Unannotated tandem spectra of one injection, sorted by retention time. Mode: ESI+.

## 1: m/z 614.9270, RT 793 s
415.2661 <100>
531.4081 <64>
535.3240 <35>
379.2270 <34>
596.4089 <33>
448.3694 <30>
529.3032 <30>
578.5182 <29>
417.2450 <28>
207.0627 <26>

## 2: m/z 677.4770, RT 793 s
523.3762 <100>
642.4111 <98>
344.1242 <79>
232.1872 <70>
145.1065 <65>
117.0975 <58>
341.2282 <51>
593.3403 <51>
125.0500 <49>
660.5606 <49>

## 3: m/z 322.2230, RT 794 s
281.0540 <100>
265.0214 <29>
282.0504 <26>
223.1378 <15>
282.0643 <15>
223.1510 <14>
249.0097 <12>
265.0311 <11>
266.0205 <10>
233.1303 <5>

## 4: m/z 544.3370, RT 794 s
503.4172 <100>
127.0779 <86>
445.3545 <65>
338.0604 <63>
211.0554 <53>
221.0590 <51>
527.2723 <47>
457.3474 <45>
242.2104 <43>
259.0784 <43>

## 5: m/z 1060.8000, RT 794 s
227.2049 <100>
1044.7275 <24>
1054.2301 <22>
472.5644 <21>
877.9767 <19>
233.1954 <16>
1025.1414 <16>
1027.6913 <13>
1040.5963 <13>

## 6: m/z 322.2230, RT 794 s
265.0208 <100>
248.9938 <77>
281.0593 <75>
194.0950 <74>
282.0531 <73>
282.0667 <68>
281.0447 <67>
265.0325 <42>
108.0562 <42>
249.9955 <42>

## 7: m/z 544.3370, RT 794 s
185.1469 <100>
419.2889 <57>
516.4246 <44>
355.7927 <41>
341.1311 <37>
404.1139 <35>
249.1181 <33>
280.0351 <33>
504.1650 <33>
277.2095 <32>

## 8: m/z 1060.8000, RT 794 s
227.2029 <100>
228.2100 <25>
203.1332 <16>
750.4976 <8>
697.1995 <6>
589.4395 <5>
774.3561 <5>
861.6040 <5>
381.0114 <5>
247.1619 <5>

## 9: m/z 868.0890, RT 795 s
868.0991 <100>
700.3699 <12>
614.6275 <9>
441.2781 <8>
702.3641 <7>
89.0597 <7>
578.1903 <7>
118.1006 <7>
278.1820 <7>
783.5371 <7>

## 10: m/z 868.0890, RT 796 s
868.0909 <100>
574.5425 <7>
487.3380 <6>
382.8246 <5>
198.1394 <5>
826.9789 <5>
276.8548 <4>
311.3212 <4>
363.2482 <4>
485.4692 <4>

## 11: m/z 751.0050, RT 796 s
751.0103 <100>
117.0954 <3>
370.9518 <2>
671.4537 <2>
461.9528 <1>
334.1960 <1>
555.8597 <1>
602.4091 <1>
735.4214 <1>
270.1949 <1>

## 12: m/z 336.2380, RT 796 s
249.1409 <100>
279.1726 <88>
233.1194 <78>
185.1352 <63>
249.1494 <62>
269.0319 <61>
95.0813 <56>
319.2278 <56>
186.9435 <51>
234.1322 <51>

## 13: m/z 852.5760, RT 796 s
852.5786 <100>
203.1316 <6>
825.9852 <4>
538.3875 <3>
282.0621 <3>
470.0509 <3>
207.0314 <3>
624.4353 <3>
284.2709 <2>
550.3653 <2>

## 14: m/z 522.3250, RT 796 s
403.2620 <100>
423.3048 <96>
109.1008 <84>
471.7446 <80>
101.0591 <72>

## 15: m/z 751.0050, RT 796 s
751.0139 <100>
139.0789 <2>
281.2541 <2>
349.2604 <2>
592.5001 <2>
505.3286 <2>
524.6084 <2>
690.4914 <2>
556.5240 <1>
252.1588 <1>

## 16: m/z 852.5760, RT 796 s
852.5762 <100>
837.3687 <5>
445.1245 <5>
371.1125 <5>
233.1833 <5>
355.0682 <4>
415.0596 <4>
715.1984 <4>
767.5593 <4>
281.0609 <4>

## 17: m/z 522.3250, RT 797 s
221.0442 <100>
97.1061 <89>
135.1185 <87>
440.9482 <76>
397.1519 <71>
486.5406 <68>
59.0628 <55>
241.1910 <55>
161.0921 <53>
263.2370 <53>

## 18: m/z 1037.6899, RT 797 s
546.3460 <100>
908.7367 <92>
619.4821 <84>
663.0804 <84>
1019.4946 <84>
139.1094 <80>
912.4155 <80>
980.1603 <80>
412.1170 <72>
980.5607 <72>

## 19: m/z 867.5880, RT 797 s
867.5782 <100>
308.1982 <31>
369.3772 <10>
565.3517 <10>
850.7897 <8>
710.5305 <7>
414.2741 <6>
351.2105 <6>
241.0438 <5>
776.5383 <5>

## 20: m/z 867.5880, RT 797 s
449.3029 <100>
763.2204 <67>
450.3697 <60>
471.3541 <60>
641.5178 <56>
378.2397 <54>
783.6209 <48>
173.1372 <46>
473.2411 <40>
101.0567 <38>

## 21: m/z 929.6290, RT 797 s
929.6329 <100>
912.6187 <12>
927.6465 <12>
913.6425 <9>
131.1039 <8>
534.4936 <7>
161.1162 <7>
127.0685 <6>
441.3072 <6>
776.4527 <6>

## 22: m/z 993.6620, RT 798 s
993.6725 <100>
894.7301 <8>
515.3046 <6>
570.9006 <6>
872.4906 <6>
647.4903 <5>
951.3419 <5>
332.1442 <5>
575.3507 <5>
719.4854 <5>

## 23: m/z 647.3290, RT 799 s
179.1086 <100>
527.3958 <88>
393.2080 <86>
369.4159 <65>
617.0396 <65>
336.1984 <56>
584.3975 <53>
555.9569 <51>
446.2928 <49>
586.5216 <47>

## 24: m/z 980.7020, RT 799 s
980.6996 <100>
429.1078 <3>
659.9275 <3>
729.4891 <3>
534.8822 <3>
195.1141 <3>
602.5274 <3>
812.4985 <3>
825.0605 <3>
704.4139 <3>

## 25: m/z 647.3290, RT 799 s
223.1419 <100>
388.2511 <87>
523.4356 <46>
420.2980 <40>
483.3073 <39>
539.6598 <37>
145.1211 <36>
169.1957 <36>
254.2843 <36>
459.2372 <34>

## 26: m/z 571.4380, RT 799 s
571.4440 <100>
373.2397 <37>
568.2081 <34>
371.2332 <28>
387.1494 <24>
403.1896 <23>
543.1795 <23>
249.1927 <22>
265.1678 <21>
161.1336 <19>

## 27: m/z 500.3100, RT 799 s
460.3933 <100>
456.2062 <94>
137.0578 <60>
459.3255 <60>
123.1170 <58>
393.1834 <58>
275.0922 <50>
421.2223 <48>
483.4797 <46>
459.3791 <44>

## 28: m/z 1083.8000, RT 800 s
1028.5309 <100>
115.1184 <68>
740.7369 <31>
728.5126 <29>
737.4582 <28>
829.7545 <24>
363.1058 <23>

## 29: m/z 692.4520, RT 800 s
692.4602 <100>
277.1484 <8>
190.1560 <6>
463.3799 <5>
647.4175 <4>
652.2458 <4>
553.4014 <4>
651.3550 <4>
659.8717 <4>
667.7672 <4>

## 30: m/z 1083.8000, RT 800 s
722.5615 <100>
795.5500 <54>
561.3640 <51>
630.4637 <49>
594.8986 <46>
631.3954 <46>
722.5337 <46>

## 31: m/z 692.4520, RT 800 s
692.4521 <100>
656.5213 <13>
177.1214 <11>
525.5398 <11>
348.2502 <7>
526.2361 <7>
387.1588 <6>
117.0915 <5>
177.1082 <5>
521.4359 <5>

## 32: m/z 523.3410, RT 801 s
164.1535 <100>
467.2997 <88>
209.0418 <86>
283.0602 <69>
295.0029 <59>
329.3113 <51>
426.2065 <47>
496.2550 <45>
347.2177 <41>
477.3894 <39>

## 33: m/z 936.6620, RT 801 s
936.6582 <100>
727.4918 <2>
284.2867 <2>
627.8283 <2>
151.0861 <1>
269.0774 <1>
858.4844 <1>
59.0423 <1>
336.2450 <1>
895.5782 <1>

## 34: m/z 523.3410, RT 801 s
257.2527 <100>
119.0824 <72>
133.1000 <70>
109.1085 <65>
231.0958 <65>
363.3639 <60>
441.2416 <57>
444.4062 <57>
425.3256 <52>
443.2093 <52>

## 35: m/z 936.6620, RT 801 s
936.6667 <100>
115.0816 <7>
725.7558 <2>
537.3071 <2>
905.5764 <2>
302.2054 <2>
646.7120 <2>
892.5272 <1>
911.5743 <1>
216.1923 <1>

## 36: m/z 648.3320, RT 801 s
152.1145 <100>
621.3539 <96>
551.3758 <76>
303.2001 <74>
489.1241 <68>
354.3323 <56>
549.1420 <54>
339.2101 <52>
453.2307 <50>
282.2745 <46>

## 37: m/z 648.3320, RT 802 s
498.3018 <100>
505.4832 <98>
551.4839 <95>
131.1117 <91>
620.0656 <91>
472.7565 <81>
393.2027 <60>
496.2554 <60>
157.1261 <58>
347.3649 <58>

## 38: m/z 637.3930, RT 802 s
637.3890 <100>
593.6281 <73>
593.5900 <54>
334.2166 <35>
575.5623 <31>
411.3315 <27>
377.2234 <26>
450.1432 <25>
602.4362 <24>
309.3228 <23>

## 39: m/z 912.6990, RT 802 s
912.6875 <100>
227.2030 <45>
756.8484 <9>
343.0829 <7>
603.9138 <6>
493.3500 <5>
850.8551 <5>
310.2338 <5>
493.3661 <5>
498.0294 <5>

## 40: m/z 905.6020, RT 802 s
905.5970 <100>
821.6358 <2>
597.2695 <1>
169.0582 <1>
291.1798 <1>
524.2879 <1>
740.5918 <1>
742.0908 <1>
635.3267 <1>
860.2894 <1>

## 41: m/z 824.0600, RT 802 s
541.4618 <100>
743.6378 <76>
796.3848 <61>
362.1468 <59>
551.5149 <59>
537.4802 <57>
586.4044 <57>
811.4929 <57>
732.4758 <52>
399.3893 <50>

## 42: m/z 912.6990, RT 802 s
912.7020 <100>
227.2021 <12>
228.2061 <4>
175.1314 <3>
263.1779 <2>
598.0648 <2>
281.0528 <2>
441.3039 <2>
593.3093 <2>
906.5749 <2>

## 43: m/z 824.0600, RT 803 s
824.0665 <100>
808.4999 <10>
423.9778 <6>
483.2671 <6>
273.2015 <5>
760.4918 <4>
433.3478 <4>
758.6188 <4>
551.2648 <4>
777.0226 <4>

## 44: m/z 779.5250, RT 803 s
779.5307 <100>
173.1165 <10>
597.9073 <6>
639.5796 <6>
660.4179 <5>
177.1135 <4>
650.6635 <4>
341.2063 <4>
661.4404 <4>
611.0674 <3>

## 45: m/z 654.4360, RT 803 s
654.4412 <100>
210.1300 <8>
614.9788 <6>
467.3731 <5>
609.4653 <4>
278.1704 <4>
633.4146 <4>
393.2094 <4>
366.3994 <4>
497.2112 <3>

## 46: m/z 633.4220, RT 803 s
289.2028 <100>
402.2659 <81>
616.5173 <81>
293.1573 <73>
131.1053 <70>
244.1652 <65>
287.0609 <65>
311.1595 <62>
615.5228 <59>
349.1628 <57>

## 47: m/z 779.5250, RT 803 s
779.5367 <100>
117.0933 <10>
678.3754 <9>
514.3846 <5>
205.1599 <4>
115.0796 <4>
309.1433 <3>
624.0427 <3>
729.0067 <3>
156.0884 <3>

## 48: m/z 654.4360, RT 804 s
654.4362 <100>
610.5485 <11>
609.3777 <8>
265.1704 <7>
221.1904 <6>
357.0751 <6>
625.3826 <6>
317.3160 <6>
619.4299 <6>
149.1352 <6>

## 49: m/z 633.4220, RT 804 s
426.2618 <100>
539.4789 <97>
515.4409 <81>
191.1732 <77>
338.1913 <74>
587.4816 <74>
538.6400 <71>
238.8159 <68>
198.9986 <64>
321.1490 <64>

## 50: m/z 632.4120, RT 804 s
447.7989 <100>
605.3647 <100>
492.0799 <92>
295.2142 <89>
630.8730 <76>
149.1344 <71>
495.8968 <71>
59.0500 <68>
421.3224 <66>
331.1909 <63>

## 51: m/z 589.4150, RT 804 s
221.1541 <100>
530.4698 <86>
108.0947 <42>
382.1815 <31>
205.1571 <30>
517.2667 <30>
527.4137 <30>
214.1387 <25>
511.4733 <25>
113.1279 <24>

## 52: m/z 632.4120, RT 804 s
632.4212 <100>
611.3969 <4>
295.9767 <2>
563.3586 <2>
185.0740 <1>
499.4846 <1>
592.5245 <1>
597.5121 <1>
294.2086 <1>
560.0911 <1>

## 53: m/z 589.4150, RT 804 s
509.4211 <100>
376.2657 <95>
572.2102 <89>
504.1862 <65>
279.1664 <57>
515.4326 <54>
519.5307 <54>
554.4691 <54>
261.1957 <49>
262.9865 <49>

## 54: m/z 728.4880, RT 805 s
728.4972 <100>
417.2615 <1>
415.0494 <1>
57.0394 <1>
446.5039 <1>
710.4551 <1>
644.3184 <1>

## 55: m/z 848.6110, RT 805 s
848.6031 <100>
583.4135 <6>
621.4492 <4>
768.1121 <3>
841.5803 <3>
212.1591 <3>
281.1808 <3>
244.1700 <3>
413.6913 <3>
775.5038 <2>

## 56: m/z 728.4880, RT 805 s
728.4979 <100>
669.5822 <1>
507.0319 <1>
700.2744 <1>
117.0893 <1>
533.6895 <1>
485.3972 <1>
554.2949 <1>
709.2292 <1>
233.1808 <1>

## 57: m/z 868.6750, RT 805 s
868.6755 <100>
227.2018 <12>
828.7261 <2>
311.3338 <2>
425.2196 <2>
851.6948 <2>
403.2949 <2>
824.5695 <2>
253.2987 <2>
447.2204 <2>

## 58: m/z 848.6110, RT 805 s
848.6163 <100>
119.0977 <9>
551.4617 <5>
95.0509 <5>
222.1239 <4>
524.3942 <3>
328.7390 <3>
532.8335 <3>
103.0380 <3>
214.1387 <3>

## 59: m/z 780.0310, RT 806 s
780.0337 <100>
285.2291 <4>
419.2645 <4>
364.9030 <4>
157.1029 <3>
658.5991 <3>
736.7498 <2>
664.6243 <2>
157.1199 <2>
718.9612 <2>

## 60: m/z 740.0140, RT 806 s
101.0599 <100>
233.1819 <94>
162.1366 <92>
641.4307 <69>
505.3385 <39>
700.4099 <38>
481.3746 <35>
373.2289 <33>
695.4543 <33>
313.1879 <31>

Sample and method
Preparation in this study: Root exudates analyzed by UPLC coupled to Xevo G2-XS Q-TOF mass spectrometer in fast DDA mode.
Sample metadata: run type: pooled QC
Project: CoverCrop RootExudates LCMS/MS DDA
